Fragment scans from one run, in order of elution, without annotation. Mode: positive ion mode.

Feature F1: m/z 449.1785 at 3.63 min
133.064:2 227.129:3 241.142:4 245.138:3 333.093:4 411.239:3 429.246:7 430.251:3 447.234:8 449.178:100

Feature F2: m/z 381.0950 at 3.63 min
145.106:7 161.127:7 179.101:8 183.133:12 233.076:47 259.168:9 289.185:9 345.237:9 379.215:23 381.095:100

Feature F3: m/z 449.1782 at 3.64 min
149.057:2 241.146:3 333.092:3 351.182:2 351.216:4 429.252:4 446.254:2 447.233:11 447.272:7 449.178:100

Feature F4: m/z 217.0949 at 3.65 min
105.030:100 111.079:34 116.056:32 135.079:30 137.103:29 139.107:39 159.116:32 177.084:37 181.076:34 215.046:28

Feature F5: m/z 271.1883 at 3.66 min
97.092:7 99.040:13 140.101:7 147.113:10 153.124:5 171.098:13 179.147:6 233.159:6 245.064:8 271.188:100

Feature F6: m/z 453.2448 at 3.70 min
183.097:11 191.105:7 203.142:8 209.118:8 335.180:7 351.214:9 363.208:7 450.251:9 451.271:63 453.247:100

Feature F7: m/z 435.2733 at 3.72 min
171.099:3 227.130:3 245.138:4 259.087:2 335.184:3 399.245:2 399.283:3 400.269:2 433.254:23 435.271:100

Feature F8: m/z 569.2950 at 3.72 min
167.066:4 167.106:4 206.101:4 227.129:4 251.127:4 566.312:4 566.375:31 567.308:20 567.366:12 569.294:100

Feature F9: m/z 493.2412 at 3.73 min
109.102:2 125.093:3 171.119:2 183.089:2 209.153:2 235.107:2 249.114:2 491.272:11 491.296:14 493.241:100

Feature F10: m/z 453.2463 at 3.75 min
102.064:10 117.083:10 119.081:9 143.104:13 265.134:11 422.196:31 437.246:11 450.251:12 451.270:74 453.247:100

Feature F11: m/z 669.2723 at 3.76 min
275.278:3 337.103:10 338.107:3 353.099:12 489.221:2 549.231:7 609.251:22 610.258:4 667.348:3 669.273:100

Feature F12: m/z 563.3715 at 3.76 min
137.090:2 353.096:3 366.340:3 421.253:3 447.273:2 505.310:3 560.328:6 561.341:48 561.415:3 563.365:100

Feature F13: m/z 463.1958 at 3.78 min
271.115:2 287.132:2 321.167:2 347.109:6 431.278:2 460.285:2 461.215:3 461.253:11 461.289:4 463.195:100

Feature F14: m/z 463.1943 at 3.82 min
280.268:3 291.168:2 347.109:5 427.282:3 460.272:2 460.330:3 461.211:4 461.256:6 461.287:6 463.193:100

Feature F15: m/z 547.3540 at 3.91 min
245.137:9 337.104:51 338.105:8 369.226:10 387.238:14 409.262:8 530.334:12 545.309:27 545.345:54 547.362:100

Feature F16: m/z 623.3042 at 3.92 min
393.971:9 455.982:7 475.992:8 477.986:14 540.005:34 558.017:9 621.316:5 621.417:23 623.304:100

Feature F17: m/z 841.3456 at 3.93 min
227.124:2 339.202:2 541.247:2 601.265:2 661.287:2 721.297:6 721.359:2 781.327:18 782.328:5 841.345:100

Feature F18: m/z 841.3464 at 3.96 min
481.218:2 541.235:2 601.258:2 661.291:2 721.304:9 722.309:3 781.328:17 782.327:7 783.338:2 841.345:100

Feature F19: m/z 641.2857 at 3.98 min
227.129:10 228.132:5 245.067:5 415.157:5 453.180:27 454.187:5 471.194:8 638.409:6 639.331:15 641.288:100

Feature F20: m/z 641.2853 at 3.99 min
227.059:6 227.122:10 337.104:8 371.205:8 401.243:7 453.185:13 454.186:8 638.328:7 639.350:21 641.287:100

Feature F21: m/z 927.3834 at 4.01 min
627.274:3 641.293:2 747.325:2 807.338:4 808.341:2 867.358:14 868.378:8 869.372:2 925.355:2 927.380:100

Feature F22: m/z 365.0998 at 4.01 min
153.003:12 162.974:8 180.987:47 243.099:8 311.123:13 319.152:10 346.243:11 363.176:17 363.225:22 365.103:100

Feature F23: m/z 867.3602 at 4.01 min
365.210:3 627.280:3 687.292:3 747.315:5 748.319:3 807.343:14 808.342:7 865.470:4 865.505:3 867.365:100

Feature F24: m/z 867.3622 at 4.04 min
119.083:2 437.204:4 449.253:3 451.266:2 747.325:2 807.328:6 808.363:4 809.345:3 865.438:3 867.361:100

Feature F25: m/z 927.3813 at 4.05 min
511.334:1 747.330:1 807.340:3 808.331:2 809.357:1 867.364:12 868.364:4 869.389:1 925.359:1 927.382:100

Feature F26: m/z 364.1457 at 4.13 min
135.123:30 193.126:33 237.110:30 266.112:31 307.146:40 341.131:100 344.267:38 345.284:30 359.141:39 362.249:30

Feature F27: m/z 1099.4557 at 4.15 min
417.238:2 477.271:2 537.281:1 799.369:1 919.400:1 979.414:3 989.234:1 1039.438:7 1040.441:3 1099.455:100

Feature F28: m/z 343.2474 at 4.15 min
100.080:10 105.028:38 125.091:14 127.107:24 149.058:24 163.072:100 164.079:10 190.950:12 212.140:10 343.246:72

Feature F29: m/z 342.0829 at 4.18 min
105.029:80 149.057:100 163.073:11 238.998:12 265.015:17 283.027:93 284.029:12 285.025:12 340.113:8 342.082:11

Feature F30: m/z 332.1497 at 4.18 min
105.029:6 149.057:100 150.060:12 197.010:2 215.022:1 285.064:1

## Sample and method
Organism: Homo sapiens
MS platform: maXis
Study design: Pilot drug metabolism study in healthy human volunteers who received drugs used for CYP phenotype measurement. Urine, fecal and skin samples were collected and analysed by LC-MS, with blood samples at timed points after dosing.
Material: skin
Clinical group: healthy
Dataset: DrugMetabolism
